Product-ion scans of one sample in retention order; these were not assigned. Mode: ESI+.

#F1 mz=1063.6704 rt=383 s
strong (>30%): 520.3393 542.3207 544.3389 104.1062 184.0726 483.2472
medium (5-30%): 543.3253 521.3420 545.3423 1063.6670 484.2517 1061.6541 502.3287
weak (<5%): 522.3491 526.3288 185.0760 546.3401 86.0961 534.3553 105.1098 485.2547 503.3357

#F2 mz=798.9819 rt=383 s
strong (>30%): 104.1059 184.0729 483.2486
medium (5-30%): 542.3267 502.3266 520.3411 539.8193 484.2464 503.3222 337.2707 105.1091 240.0964 543.3323 455.1918 539.3185 499.2258 439.1885 473.1940
weak (<5%): 638.2366 500.2148 534.3510 544.3383 198.0864 314.0547 86.0976 133.0952 186.0751 207.1130

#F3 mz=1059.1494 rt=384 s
strong (>30%): 542.3233 104.1068 483.2500
medium (5-30%): 520.3369 543.3235 544.3375 484.2490 184.0792
weak (<5%): 502.3354 105.1115 120.0792 507.2581 534.3536 185.0788 545.3633 526.3316

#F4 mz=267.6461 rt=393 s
strong (>30%): 184.0710 216.9753 198.9654 104.1023 125.0003
medium (5-30%): 190.9599 172.9487 180.9536 136.9275 154.9386 118.9160 210.9611 162.9473 149.0064 228.9739 192.9587 130.9960 163.0152 112.9890 166.0633 258.0458
weak (<5%): 86.0863

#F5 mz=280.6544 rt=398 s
strong (>30%): 184.0733 124.9988 216.9828 190.9649 172.9562
medium (5-30%): 181.0265 104.1076 240.1019 198.9720 136.9328 86.0996 112.9914 180.9565 154.9396 185.0831 226.9511 233.1375 149.0078 228.9754 131.9958 163.0182 246.9926 219.0664 203.0654

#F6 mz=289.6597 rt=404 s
strong (>30%): 256.0010 214.9397 184.0736 231.9304 104.1052
medium (5-30%): 272.9888 240.0961 125.0000 252.9536 234.9523 274.0181 196.9296 188.9216 274.9835 187.9272 178.9183 131.0027 255.0065 270.9656 181.0249 237.9927 258.0118 102.0917 206.9329 240.0028 276.9853 232.9469 240.9590

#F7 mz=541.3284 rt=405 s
strong (>30%): 485.2622 104.1064
medium (5-30%): 339.2904 146.9815 184.0726 504.3446 339.2235 475.2088 505.3463 240.0991
weak (<5%): 216.9751 486.2646 504.2762 441.2386 445.2033 254.9958 86.0944 125.0005 198.9675 476.2159 228.9798 162.9467 340.2925 357.2335 321.2143

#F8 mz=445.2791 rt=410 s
strong (>30%): 195.0643 223.0585 167.0685 169.0485
medium (5-30%): 151.0739 241.0688 123.0796 149.0569 141.0537 169.0860 197.0788 121.0646 177.0532 196.0671 213.0756 224.0609 337.2025 221.0436 168.0740 193.0497
weak (<5%): 152.0779 211.0572 179.0667 150.0570 139.0759 125.0206 297.1303 155.0727

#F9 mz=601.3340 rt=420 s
strong (>30%): 341.3042 184.0736
medium (5-30%): 342.3098 155.0138 313.1523 574.8085 89.0594 173.0220 599.3773 185.0755 148.9864 153.1671
weak (<5%): 165.0928 177.1106 95.0866 261.0409 299.1377 110.1063 191.1353 429.3266 98.9785

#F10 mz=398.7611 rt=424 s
strong (>30%): 337.2042
medium (5-30%): 319.1945 163.0126 338.2032 124.9995 184.0727 331.2182 335.1872 86.0976 119.0847 198.9743 313.2011 360.2236
weak (<5%): 355.2104 317.1820 136.9295 96.0882 339.2063 191.0466 320.1977 257.1020 331.9479 338.1385 136.9992

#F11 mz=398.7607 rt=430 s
strong (>30%): 337.2061
medium (5-30%): 319.1937 163.0141 338.2086 331.2173 124.9992 184.0747 313.2023
weak (<5%): 320.1931 355.2181 146.9940 258.0416 335.1824 109.0988 198.9615 339.2311 203.0548 341.1996 98.9838 283.2660 296.1956 181.0264 309.1719

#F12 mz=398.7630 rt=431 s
strong (>30%): 337.2037
medium (5-30%): 319.1929 184.0735 125.0002 338.2086 163.0176 331.2135 320.2011 355.2210 313.2036 360.2327 181.0260 86.0975
weak (<5%): 281.1421 356.2238 339.2128 153.0131 282.9711 337.1251 126.0028 216.9791 283.2592 335.1942 126.9835 341.1737 321.1855 146.9992 245.1543

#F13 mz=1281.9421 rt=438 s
strong (>30%): 184.0731 758.5677
medium (5-30%): 524.3747 759.5699 780.5680 185.0770 525.3817 104.1067
weak (<5%): 780.5327 760.5901 781.5588 758.3832 546.3409 184.0334

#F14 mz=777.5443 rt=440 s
strong (>30%): 184.0728 146.9807 597.4858 575.5076
medium (5-30%): 721.4720 502.3310 478.3276 722.4858 598.4822 576.5084 503.3361 299.0620 479.3326 385.2704
weak (<5%): 443.2552 123.1147 386.2671 465.2350 441.2298 86.0985 597.3832 719.4527 145.0677 595.4487 337.1994 419.2547 502.2578 777.5340

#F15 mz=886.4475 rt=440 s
strong (>30%): 299.0608
medium (5-30%): 184.0713 281.0504 341.2995 300.0640 133.0846 147.0456 301.0607 627.5240 625.5131 323.0875 146.9821 503.3393 184.0418 191.0697 177.0967 103.0188 759.5710 628.5373 575.4907 180.9346

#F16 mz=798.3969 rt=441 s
strong (>30%): 184.0739 299.0624
medium (5-30%): 300.0652 147.0465 301.0566 281.0524 177.1134 502.3221 795.5294 796.5192 478.3277 225.0448
weak (<5%): 281.1755 133.0818 129.0942 103.0732 185.0794 191.0731 101.0718 189.0970 191.1300 132.1015 192.0609 798.3996 446.1104 281.0200 283.0394 187.1357

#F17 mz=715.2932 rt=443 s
strong (>30%): 184.0734 715.3035
medium (5-30%): 575.5043 301.0578 133.0863 177.1148 185.0739
weak (<5%): 86.0959 213.1094 147.0976 300.0685 576.5068 191.1301 303.0539 124.9984 502.3146 602.0289 103.0714 581.3371 306.2665 403.2149 192.0800

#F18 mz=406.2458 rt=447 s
strong (>30%): 184.0729 163.0154 189.0044 124.9986 174.9881
medium (5-30%): 334.1725 225.0428 335.1701 185.0127 157.0171 203.0187 181.0212 109.1014 155.0008 176.9861 333.1597 169.0153 183.0319 184.9903 164.0183 179.0080 167.0142 153.0240 274.0088 95.0812 166.9871 352.1808 185.0441

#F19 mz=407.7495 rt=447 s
strong (>30%): 184.0737 163.0156 125.0002 189.0039
medium (5-30%): 174.9894 335.1707 334.1666 170.9960 86.0989 142.9998 95.0845 154.9992 181.0210 98.9854 171.0328 211.0262 352.1686 140.9866 258.0039 205.0571 166.9977 264.2733 186.9942 225.0429 203.0199 179.0395 333.1517 190.9993

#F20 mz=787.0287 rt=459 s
strong (>30%): 184.0723
medium (5-30%): 502.3294 478.3262 185.0763 503.3336
weak (<5%): 575.5007 479.3353 496.2289 363.9843 186.0786 104.1060

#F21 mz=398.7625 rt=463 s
strong (>30%): 337.2062 319.1938
medium (5-30%): 331.2160 338.2088 163.0164 184.0765 320.1982 125.0002 355.2251 313.1997 109.0979 215.1822 339.2201 264.2694
weak (<5%): 81.0725 162.9462 216.9826 147.1174 185.0821 337.1434 137.1379 145.1015 341.2086 184.0465 257.1035 353.1946 201.1609 172.9533

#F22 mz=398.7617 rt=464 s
strong (>30%): 337.2063 319.1969
medium (5-30%): 184.0761 338.2122 163.0136 355.2181 331.2149 216.9818 295.1952
weak (<5%): 320.1983 313.2077 124.9992 189.0449 181.0385 161.1360 224.0992 340.2118 257.1061 337.1357 165.0156 341.2065 95.0864 145.0983 121.0957 115.9642 258.0505 86.0967 283.2618

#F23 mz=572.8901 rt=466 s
strong (>30%): 478.3287 184.0740
medium (5-30%): 502.3302 479.3294 337.1655 313.2783 189.0044 163.0152 335.1647 203.0199 419.2522 480.3341 86.0945 571.3150 225.0411 503.3306 191.0052 241.0559 255.0682 267.0854 217.0381 443.2565 170.9942 405.2100 197.0448 334.1680 349.1873 339.1762

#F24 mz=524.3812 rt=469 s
strong (>30%): 184.0710
medium (5-30%): 104.1043 405.2103 313.2736 522.3443 86.0923 258.0443 125.1008 166.9801 319.1905 313.2195 164.9820 185.0689 125.0002 211.0933 215.0960 205.0501 212.9889 314.2755 233.0056

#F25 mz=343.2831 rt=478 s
strong (>30%): 184.0752 264.2680
medium (5-30%): 124.9997 265.2740 184.0442 185.0852 98.9819 167.0128 231.1387

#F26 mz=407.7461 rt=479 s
strong (>30%): 184.0723 189.0037 163.0162 125.0003 174.9910 181.0254
medium (5-30%): 199.0262 334.1699 169.0154 203.0179 191.0011 200.9999 185.0108 225.0405 157.0136 170.9925 335.1701 183.0273 86.0942 177.0215 165.0206 145.0140 264.2668 167.0340 140.9831 186.9995 283.2578 171.0363

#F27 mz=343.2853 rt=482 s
strong (>30%): 184.0731 264.2685 124.9984
medium (5-30%): 265.2758 256.2588 86.0940 341.4036 185.0719
weak (<5%): 166.0684

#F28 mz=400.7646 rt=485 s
strong (>30%): 184.0723
medium (5-30%): 337.2022 264.2676 124.9987 338.2084 319.1988 86.0958 185.0775 256.0012
weak (<5%): 181.0540 102.0897 181.0239 258.0061 331.2075 157.0137 212.0163 274.0011 272.9880 255.0030 265.2698 166.0600 184.0356 262.2551 360.2221 224.0339 104.1060 274.0367 196.0227

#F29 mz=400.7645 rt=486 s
strong (>30%): 184.0743
medium (5-30%): 337.2064 125.0008 319.1987 264.2682 338.2108
weak (<5%): 185.0750 256.0086 274.0017 258.0052 275.9944 117.9582 183.0294 273.0027 86.0975 255.0100 172.0240 133.9783 153.0164 94.0680 355.2168 96.0781 222.0362 276.0272 181.0366 193.0565 260.0097 320.2061

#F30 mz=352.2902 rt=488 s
strong (>30%): 184.0725 264.2670
medium (5-30%): 124.9992 265.2727 185.0768
weak (<5%): 86.0965

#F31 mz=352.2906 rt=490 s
strong (>30%): 184.0730 264.2680
medium (5-30%): 124.9994 265.2709 185.0767
weak (<5%): 256.2606 266.2754 86.0965

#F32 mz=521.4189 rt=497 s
strong (>30%): 184.0722
medium (5-30%): 125.0003 223.0620 264.2701 213.0959 104.1016 291.2335 185.0729 467.2640 478.3421 195.0730 392.2181 197.0358 341.3041 457.4147 151.0452 251.1320 258.1119

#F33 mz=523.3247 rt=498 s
strong (>30%): 523.3204
medium (5-30%): 184.0719 467.2557
weak (<5%): 104.1056 468.2818 521.3018 124.9987 468.2455 123.1196 393.1785 126.0034 274.0169 186.0854 223.0720 289.2187 465.2404 279.0807 185.0316 223.0967 404.2200 95.0752 506.2555

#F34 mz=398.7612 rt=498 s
strong (>30%): 184.0729
medium (5-30%): 337.2048 264.2647 124.9982 273.0031 273.9969 258.0041 163.0147 319.1921 256.0031 293.1508 130.9985 313.2052 104.1078 205.0510 255.9855
weak (<5%): 338.2067 373.9568 224.0139 172.0245 102.0896 194.0435 331.2090 154.9603 214.9357 238.0439 224.0602 184.0013

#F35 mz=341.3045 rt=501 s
strong (>30%): 184.0719 264.2694
medium (5-30%): 124.9991 262.2543 86.0929
weak (<5%): 156.9805 132.9975 97.0844 236.2445 98.9824 185.0077 140.9907 265.2733 189.0052 187.0002

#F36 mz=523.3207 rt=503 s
strong (>30%): 184.0726 523.3177 521.3053
medium (5-30%): 185.0734 465.2416 467.2527
weak (<5%): 409.1597 521.2419 184.0001 290.2391 197.0412 258.0042 116.9695 86.1002 147.1123 264.0971 348.1333

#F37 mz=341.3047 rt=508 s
strong (>30%): 184.0738
medium (5-30%): 124.9991 264.2645 262.2528 236.2370
weak (<5%): 265.2707 96.0833 109.0970 122.0926 86.0999 163.1188 110.1017

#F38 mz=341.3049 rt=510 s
strong (>30%): 184.0733 264.2670
medium (5-30%): 124.9985 262.2550 265.2705 185.0740
weak (<5%): 256.2618 263.2591 86.0950 236.2406 200.2017

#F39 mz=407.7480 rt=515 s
strong (>30%): 184.0719
medium (5-30%): 189.0052 163.0163 264.2676 174.9889 124.9995 185.0123 258.0038 104.1043 176.9837 203.0147 143.0030 181.0288 191.0015 207.0266 262.2504 197.0501 140.9823 211.0320 169.0134 334.1707 102.0908 199.0294 200.9998 201.0232 130.9978 225.0432 153.9915

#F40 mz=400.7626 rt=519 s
strong (>30%): 184.0723
medium (5-30%): 264.2658 124.9985 337.2097 185.0779
weak (<5%): 258.0027 158.0243 194.0464 189.0091 224.0608 104.1062 202.0428 133.9738 93.0722 276.0148 234.0267 222.9661 181.0343 240.0345 338.2061 168.0311 277.0746 203.0173 265.2558 238.0970 241.0282 172.9455 254.9297

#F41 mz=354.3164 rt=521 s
strong (>30%): 184.0728 264.2668
medium (5-30%): 124.9996 265.2710 86.0965 185.0736
weak (<5%): 256.2621 236.2323 262.2539 87.0915 264.2319 98.9831 103.9951 117.0671 113.0430

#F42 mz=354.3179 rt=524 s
strong (>30%): 184.0728 264.2688
medium (5-30%): 124.9973 265.2705 98.9854 236.2340
weak (<5%): 185.0749 93.0699 121.1018 184.0425 263.2592 104.0968 82.0679 107.0883 266.2730 86.0875 145.0595

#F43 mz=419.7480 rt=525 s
strong (>30%): 184.0725 163.0140
medium (5-30%): 189.0076 181.0213 124.9977 140.9823 190.9961 174.9881 142.9804 86.0954 169.0197 202.9995 155.0001 203.0230 171.0010 182.9918 156.9958 136.9905 223.0267 225.0207 167.0065 201.0132 241.0416 176.9917 167.0647 187.0085 215.0192 191.0338

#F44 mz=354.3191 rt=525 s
strong (>30%): 184.0722 264.2659
medium (5-30%): 125.0005 236.2354 265.2677 185.0741 262.2479 284.2975 256.2701
weak (<5%): 94.0667

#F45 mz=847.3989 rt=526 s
strong (>30%): 847.3931 184.0724
medium (5-30%): 147.0485 185.0785 191.0718 502.3458 189.0940 86.0926 478.3219 145.0681 526.3386 133.0843
weak (<5%): 225.0413 235.0945 576.5123 305.9785 788.5725 277.2148 483.9146 785.4977

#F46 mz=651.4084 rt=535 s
strong (>30%): 651.4066
medium (5-30%): 184.0734 649.3912 595.3470 596.3877
weak (<5%): 649.3057 185.0769 597.3438 539.2721

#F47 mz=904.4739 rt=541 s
strong (>30%): 305.9802 184.0726
medium (5-30%): 904.4701 306.9825 307.9927 104.1078 599.5257 147.0449 189.0948 283.0247 525.1760 635.4716
weak (<5%): 303.9872 289.9812 262.0868 602.2394 284.0006 103.0764 185.0726 133.0868 86.0983 145.0602 620.4379 902.7156 600.2451 547.1206 102.0904 191.0795

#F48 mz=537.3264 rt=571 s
strong (>30%): 253.0436 365.1662 309.1038 282.2755
medium (5-30%): 310.1091 421.2288 283.2786 366.1720 281.2973 271.0531 254.0449 383.1732 499.2727 307.1129 284.2989 147.1175 309.0533
weak (<5%): 176.9984 327.1153 299.2984 148.1158 85.0306 422.2191 363.1667 256.2643 95.0789 299.0532

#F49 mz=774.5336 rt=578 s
strong (>30%): 184.0710 385.2754
medium (5-30%): 387.2990 185.0737 630.5466 386.2706 391.2819 390.2813 631.5316 117.0642 135.1170 119.0824 354.2726 392.2939 91.0496 177.1144
weak (<5%): 344.9862 171.1160 344.3044 185.1332 186.0661 307.2951 181.1009 203.1780 342.3102 223.1499 281.1383 771.4676

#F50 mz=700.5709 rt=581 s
strong (>30%): 264.2643 184.0711
medium (5-30%): 265.2699 282.2772 252.2675 520.5021
weak (<5%): 502.4938 682.5576 503.4937 124.9963 283.2751

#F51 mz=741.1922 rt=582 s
strong (>30%): 299.0605 359.0257 184.0723 167.0546 239.0956
medium (5-30%): 225.0430 300.0609 415.0311 599.5015 285.0056 360.0300 281.0546 344.9752 313.2693 416.0383 355.0685 603.5258 240.0937 341.0132 361.0248 429.0861 168.0585 95.0855 149.0432 430.0913 602.5168 175.1440 417.0440

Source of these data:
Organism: Homo sapiens
MS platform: maXis
Sample: material: plasma
Study: S aureus infection biomarkers
